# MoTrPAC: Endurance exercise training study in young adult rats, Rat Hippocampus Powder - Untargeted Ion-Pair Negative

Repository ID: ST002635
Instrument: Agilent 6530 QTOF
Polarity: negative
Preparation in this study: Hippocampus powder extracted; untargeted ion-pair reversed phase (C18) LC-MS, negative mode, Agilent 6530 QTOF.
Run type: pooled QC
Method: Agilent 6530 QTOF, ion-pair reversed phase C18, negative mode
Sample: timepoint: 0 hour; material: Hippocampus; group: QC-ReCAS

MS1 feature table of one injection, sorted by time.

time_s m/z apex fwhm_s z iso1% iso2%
882 603.306 2.8e3 8 - - -
882 284.148 2.6e3 5 - - -
882 600.333 2.2e3 5 - - -
882 822.036 1.8e3 10 - - -
882 586.327 1.8e3 19 1 44 -
882 498.292 1.6e3 10 - - -
882 803.276 1.5e3 7 - - -
882 1120.027 1.4e3 13 - - -
882 1092.044 1.3e3 6 - - -
882 580.339 1.2e3 6 - - -
882 1024.020 9.3e2 17 - - -
882 62.987 9.2e2 7 - - -
883 555.303 2.3e3 4 - - -
883 823.613 1.4e3 39 - - -
883 1138.029 1.2e3 12 - - -
883 1174.027 1.1e3 11 - - -
883 1164.032 1.1e3 7 - - -
883 529.470 1.1e3 5 - - -
884 789.243 3.0e3 6 - - -
884 526.315 2.9e3 6 - - -
884 701.289 2.5e3 5 - - -
884 1062.022 2.4e3 7 - - -
884 485.279 2.3e3 8 - - -
884 486.875 2.1e3 13 - - -
884 959.197 1.9e3 5 - - -
884 1058.012 1.2e3 8 - - -
884 966.004 1.1e3 5 - - -
884 1086.015 1.0e3 13 - - -
884 491.353 9.4e2 9 - - -
884 868.062 9.0e2 10 - - -
885 826.786 3.5e3 18 - - -
885 996.737 3.3e3 10 - - -
885 874.219 3.0e3 5 1 36 -
885 401.898 2.5e3 9 - - -
885 491.322 1.8e3 35 - - -
885 1166.696 1.8e3 24 - - -
885 567.352 1.8e3 5 - - -
885 528.474 1.5e3 7 - - -
885 811.599 1.3e3 18 - - -
885 1152.026 1.2e3 8 - - -
885 614.269 1.1e3 7 - - -
885 465.307 1.0e3 9 - - -
885 1070.022 9.7e2 13 1 84 -
886 911.762 3.3e3 9 - - -
886 387.026 2.4e3 27 - - -
886 1156.028 1.4e3 21 - - -
886 1132.016 1.0e3 7 - - -
886 1050.002 9.8e2 17 - - -
886 472.335 9.7e2 5 - - -
886 554.346 9.5e2 8 - - -
886 1100.015 9.2e2 12 - - -
886 413.326 9.0e2 13 - - -
886 680.263 8.9e2 4 - - -
887 829.294 2.9e3 7 - - -
887 489.365 2.2e3 20 - - -
887 522.302 1.7e3 7 - - -
887 299.259 1.7e3 9 - - -
887 305.023 1.5e3 17 - - -
887 568.272 1.5e3 8 - - -
887 914.275 1.2e3 9 - - -
887 511.017 1.1e3 39 - - -
887 1170.018 1.1e3 11 - - -
888 494.332 3.6e3 26 1 38 -
888 1005.005 3.0e3 14 1 62 -
888 1089.988 2.7e3 12 1 41 -
888 377.190 1.2e3 8 - - -
888 551.327 1.1e3 17 - - -
888 732.621 1.0e3 31 - - -
888 882.615 9.7e2 24 - - -
888 788.614 9.5e2 16 1 58 -
888 1176.000 8.8e2 11 - - -
889 758.335 3.3e3 9 1 44 29
889 843.312 3.2e3 10 1 48 -
889 1174.962 2.7e3 12 - - -
889 928.289 2.3e3 10 1 46 -
889 1098.245 2.1e3 10 - - -
889 1013.268 2.1e3 9 - - -
889 132.923 1.8e3 19 - - -
889 554.454 1.6e3 4 - - -
889 822.611 1.5e3 39 - - -
889 637.358 1.5e3 16 - - -
889 1183.220 1.4e3 9 - - -
889 728.593 1.4e3 31 - - -
889 1104.017 1.1e3 13 - - -
889 1184.026 1.0e3 18 - - -
889 388.181 1.0e3 9 - - -
889 1062.012 9.0e2 15 - - -
890 520.268 3.6e3 6 - - -
890 730.620 3.6e3 39 - - -
890 492.165 3.5e3 9 1 21 -
890 489.190 3.3e3 9 1 24 -
890 609.256 2.4e3 6 - - -
890 850.465 2.1e3 4 - - -
890 378.157 1.9e3 6 - - -
890 574.167 1.7e3 10 - - -
890 556.981 1.6e3 20 - - -
890 852.584 1.5e3 8 - - -
890 495.300 1.5e3 20 - - -
890 605.247 1.3e3 4 - - -
890 1180.085 1.3e3 7 - - -
890 694.235 1.3e3 10 - - -
890 646.329 1.2e3 10 - - -
890 667.094 1.2e3 9 - - -
890 498.315 1.1e3 17 - - -
890 484.285 9.0e2 10 - - -
891 386.237 3.6e3 5 - - -
891 225.186 2.9e3 7 - - -
891 570.331 2.9e3 23 - - -
891 848.451 2.9e3 5 1 64 -
891 933.430 2.3e3 5 1 34 -
891 667.624 2.3e3 33 - - -
891 925.165 2.1e3 5 - - -
891 727.641 2.1e3 18 - - -
891 818.500 2.1e3 7 1 46 -
891 450.263 2.0e3 6 - - -
891 389.193 1.9e3 5 - - -
891 1010.141 1.6e3 6 - - -
891 542.306 1.3e3 21 - - -
891 653.372 1.1e3 7 - - -
891 1103.384 1.1e3 4 - - -
891 810.236 9.6e2 6 - - -
891 903.478 8.9e2 6 - - -
892 307.190 3.5e3 6 - - -
892 840.188 2.7e3 6 - - -
892 493.338 2.3e3 34 - - -
892 640.283 2.0e3 8 - - -
892 954.494 2.0e3 7 - - -
892 664.284 1.9e3 5 - - -
892 577.141 1.7e3 10 - - -
892 310.163 1.7e3 6 - - -
892 1018.409 1.7e3 6 - - -
892 667.257 1.7e3 7 - - -
892 392.167 1.5e3 5 - - -
892 634.330 1.3e3 11 - - -
892 402.260 1.3e3 6 - - -
892 571.193 1.3e3 10 - - -
892 659.146 1.2e3 8 - - -
892 546.282 9.7e2 20 - - -
893 921.231 2.5e3 5 - - -
893 1014.469 1.9e3 6 - - -
893 668.626 1.6e3 20 - - -
893 558.294 1.3e3 24 - - -
893 1184.425 1.1e3 4 - - -
893 584.347 9.8e2 17 - - -
893 367.217 9.5e2 5 - - -
894 494.298 3.7e3 42 - - -
894 929.494 3.5e3 5 1 46 -
894 412.162 2.1e3 10 - - -
894 581.120 2.0e3 10 - - -
894 666.096 1.9e3 11 - - -
894 390.000 1.8e3 44 - - -
894 415.354 1.4e3 9 - - -
894 1014.271 1.1e3 8 - - -
894 1090.989 1.1e3 8 - - -
894 636.009 1.0e3 33 - - -
894 675.360 9.2e2 5 - - -
894 853.589 9.0e2 8 - - -
894 585.346 8.8e2 14 - - -
895 497.315 1.9e3 28 - - -
895 435.211 1.8e3 5 - - -
895 475.328 1.8e3 28 - - -
895 751.075 1.7e3 10 - - -
895 621.392 1.5e3 9 - - -
895 568.350 1.5e3 16 - - -
895 1099.448 1.4e3 6 1 39 -
895 468.288 1.2e3 7 - - -
895 557.313 1.1e3 22 - - -
895 593.020 1.0e3 47 - - -
895 225.995 9.8e2 23 - - -
895 621.307 9.5e2 7 - - -
895 115.921 9.5e2 37 - - -
896 892.516 2.1e3 6 - - -
896 884.253 1.9e3 5 - - -
896 467.311 1.7e3 11 - - -
896 552.275 1.7e3 5 - - -
896 708.351 1.7e3 6 - - -
896 969.234 1.3e3 4 - - -
896 711.324 1.2e3 6 - - -
896 1092.007 9.2e2 12 - - -
897 714.297 2.7e3 5 - - -
897 799.277 2.4e3 4 - - -
897 279.233 2.0e3 8 - - -
897 701.352 1.5e3 5 - - -
897 482.349 1.1e3 5 - - -
898 1115.187 3.6e3 6 1 35 -
898 548.319 3.1e3 7 - - -
898 953.494 2.7e3 5 1 39 -
898 613.251 1.9e3 6 - - -
898 1038.470 1.6e3 5 - - -
898 1172.649 1.4e3 5 1 83 -
898 567.333 1.1e3 4 - - -
898 855.501 1.0e3 11 - - -
899 1043.609 3.4e3 4 1 58 29
899 818.533 3.1e3 5 1 44 -
899 769.328 2.9e3 6 - - -
899 360.179 2.8e3 5 - - -
899 772.302 2.3e3 10 - - -
899 1128.587 1.9e3 4 - - -
899 857.282 1.8e3 4 - - -
899 1145.677 1.7e3 4 - - -
899 1071.607 1.7e3 4 - - -
899 417.244 1.7e3 5 - - -
899 588.330 1.3e3 9 - - -
900 357.205 2.3e3 5 - - -
900 766.355 2.0e3 6 1 43 -
900 854.303 1.4e3 4 - - -
900 727.375 1.4e3 10 - - -
900 442.183 1.1e3 5 - - -
900 854.501 1.1e3 9 - - -
901 1121.678 2.8e3 4 1 71 -
901 1019.609 2.2e3 6 1 73 -
901 794.534 1.8e3 5 - - -
901 806.621 9.6e2 33 - - -
902 544.299 1.8e3 5 - - -
902 827.330 1.8e3 5 - - -
902 561.256 1.7e3 7 - - -
902 830.502 1.6e3 7 - - -
902 349.206 1.5e3 3 - - -
902 1182.657 1.4e3 4 - - -
902 995.609 1.3e3 4 - - -
902 915.283 1.3e3 6 - - -
902 881.568 1.1e3 4 - - -
902 824.355 1.0e3 6 - - -
902 728.645 9.5e2 31 - - -
903 742.352 3.4e3 6 1 32 -
903 337.205 3.3e3 5 - - -
903 748.302 3.2e3 7 1 47 -
903 943.508 3.2e3 6 1 49 -
903 421.204 2.6e3 9 - - -
903 504.310 2.4e3 6 - - -
903 833.280 2.2e3 5 1 25 -
903 882.534 2.0e3 7 1 64 -
903 830.302 1.9e3 9 1 42 -
903 401.338 1.9e3 8 - - -
903 519.367 1.6e3 4 - - -
903 1113.464 1.6e3 4 - - -
903 447.215 1.3e3 4 - - -
903 1028.487 1.2e3 8 - - -
903 1019.021 1.1e3 12 - - -
903 1198.441 8.9e2 6 - - -
904 251.202 3.7e3 5 - - -
904 1176.164 3.3e3 8 1 45 -
904 509.156 2.9e3 11 1 42 -
904 770.533 2.5e3 4 - - -
904 594.133 2.3e3 13 1 38 -
904 769.374 1.6e3 5 1 46 -
904 682.288 1.5e3 5 - - -
904 503.207 1.3e3 6 - - -
904 565.338 1.1e3 7 - - -
904 481.125 9.6e2 15 - - -
905 333.205 2.6e3 7 - - -
905 679.111 2.6e3 11 - - -
905 307.195 2.4e3 6 - - -
905 887.498 2.4e3 4 1 43 -
905 336.179 2.2e3 5 - - -
905 764.087 2.1e3 13 - - -
905 567.290 2.0e3 6 - - -
905 975.498 1.4e3 4 - - -
905 513.992 1.4e3 37 - - -
905 934.042 1.3e3 10 - - -
905 671.353 1.3e3 4 - - -
905 307.997 1.0e3 19 - - -
905 882.614 8.8e2 12 1 68 -
906 564.342 1.6e3 10 - - -
906 595.383 1.4e3 8 1 59 -
906 569.324 1.3e3 14 - - -
906 418.182 1.2e3 5 - - -
906 708.406 1.2e3 16 - - -
906 542.320 1.0e3 12 - - -
907 628.362 2.9e3 9 - - -
907 631.337 2.9e3 7 1 41 -
907 316.921 1.5e3 16 - - -
907 580.116 1.2e3 11 - - -
907 1103.999 1.1e3 18 - - -
907 566.347 1.1e3 11 - - -
907 1038.018 9.1e2 13 - - -
909 573.423 3.3e3 5 1 36 -
909 1067.186 3.2e3 8 - - -
909 834.532 2.4e3 7 1 41 -
909 595.995 1.5e3 42 - - -
909 508.223 1.4e3 8 - - -
909 607.261 1.3e3 6 1 49 -
909 849.065 1.3e3 12 - - -
909 598.970 1.3e3 28 - - -
910 381.233 3.1e3 7 - - -
910 472.004 2.8e3 39 - - -
910 1166.697 2.1e3 12 - - -
910 474.978 1.8e3 44 - - -
910 457.400 1.5e3 3 - - -
910 741.399 1.4e3 6 - - -
910 498.309 9.3e2 9 - - -
911 911.765 2.7e3 14 - - -
911 743.410 2.3e3 7 1 48 -
911 841.433 1.2e3 9 - - -
911 1123.000 9.5e2 12 - - -
911 776.435 8.7e2 5 - - -
912 741.809 3.4e3 13 - - -
912 996.742 3.3e3 13 - - -
912 1081.718 3.3e3 12 - - -
912 554.007 1.7e3 20 - - -
912 779.406 1.3e3 4 - - -
912 953.040 1.1e3 13 - - -
912 677.998 1.0e3 10 - - -
912 680.973 9.8e2 36 - - -
913 656.831 3.3e3 14 - - -
913 571.854 3.0e3 14 - - -
913 713.353 2.7e3 6 - - -
913 550.202 2.7e3 5 - - -
913 471.172 2.6e3 5 - - -
913 425.258 2.6e3 6 - - -
913 710.402 1.9e3 4 - - -
913 231.944 1.6e3 7 - - -
913 547.226 1.4e3 4 - - -
913 638.367 1.4e3 8 - - -
913 502.294 1.3e3 9 - - -
913 543.367 1.1e3 4 - - -
914 546.303 3.6e3 6 - - -
914 668.315 3.5e3 4 - - -
914 549.319 2.8e3 6 1 56 -
914 469.285 2.3e3 6 - - -
914 563.271 2.0e3 4 - - -
914 716.257 1.9e3 5 - - -
914 692.315 1.8e3 8 - - -
914 719.274 1.7e3 5 - - -
914 839.420 1.7e3 9 - - -
914 801.234 1.7e3 5 - - -
914 923.246 1.5e3 5 - - -
914 543.324 1.5e3 5 - - -
914 670.391 1.5e3 6 - - -
914 886.211 1.4e3 4 - - -
914 924.372 1.3e3 4 - - -
914 461.368 1.3e3 6 - - -
914 708.418 1.3e3 6 - - -
914 760.427 1.2e3 4 - - -
914 337.235 1.1e3 4 - - -
914 971.190 1.1e3 4 - - -
914 566.502 1.0e3 13 - - -
914 632.203 1.0e3 4 - - -
914 352.244 9.3e2 13 - - -
915 684.411 2.9e3 6 1 49 -
915 458.349 2.1e3 6 - - -
915 838.267 2.0e3 4 - - -
915 665.341 1.8e3 5 - - -
915 823.567 1.6e3 6 - - -
915 513.309 1.6e3 3 - - -
915 590.391 1.1e3 11 - - -
915 635.181 9.0e2 4 - - -
916 523.226 3.7e3 6 - - -
916 798.562 3.7e3 5 - - -
916 526.201 3.3e3 6 - - -
916 447.172 3.0e3 6 - - -
916 529.175 2.6e3 5 - - -
916 608.205 2.1e3 3 - - -
916 570.332 1.9e3 32 - - -
916 607.511 1.5e3 7 - - -
916 881.526 1.3e3 5 1 66 -
916 605.231 1.3e3 4 - - -
916 720.407 1.2e3 8 - - -
916 707.210 1.0e3 7 - - -
916 723.386 1.0e3 7 - - -
916 532.150 9.8e2 5 - - -
917 534.283 2.7e3 5 - - -
917 528.474 2.6e3 9 1 44 -
917 936.555 2.1e3 5 - - -
917 1072.756 1.6e3 4 - - -
917 459.129 1.5e3 5 - - -
917 551.409 1.1e3 5 - - -
917 377.192 1.1e3 10 - - -
917 792.186 9.5e2 7 - - -
917 567.505 9.1e2 6 - - -
918 540.334 3.5e3 8 1 37 -
918 939.532 3.1e3 6 1 55 -
918 753.384 2.6e3 7 - - -
918 612.385 2.2e3 6 - - -
918 942.508 2.0e3 6 1 62 -
918 1032.587 1.9e3 5 1 52 -
918 1022.737 1.8e3 5 1 48 -
918 894.257 1.4e3 12 1 62 -
918 1024.506 1.3e3 7 - - -
918 1041.634 9.2e2 4 - - -
919 809.279 3.5e3 10 1 32 -
919 898.234 2.8e3 10 - - -
919 476.186 2.4e3 7 - - -
919 397.157 2.2e3 6 - - -
919 505.425 2.2e3 5 - - -
919 777.599 1.9e3 4 - - -
919 239.201 1.8e3 11 - - -
919 806.504 1.7e3 9 - - -
919 558.191 1.5e3 6 - - -
919 886.543 1.5e3 6 - - -
919 694.388 9.9e2 14 - - -
919 821.519 9.5e2 5 - - -
919 571.342 9.1e2 8 - - -
920 1131.681 3.0e3 6 1 54 -
920 473.212 2.9e3 7 - - -
920 783.393 2.6e3 6 - - -
920 562.368 2.2e3 7 1 32 -
920 889.515 2.0e3 6 1 60 -
920 479.160 1.8e3 5 - - -
920 351.221 1.6e3 5 - - -
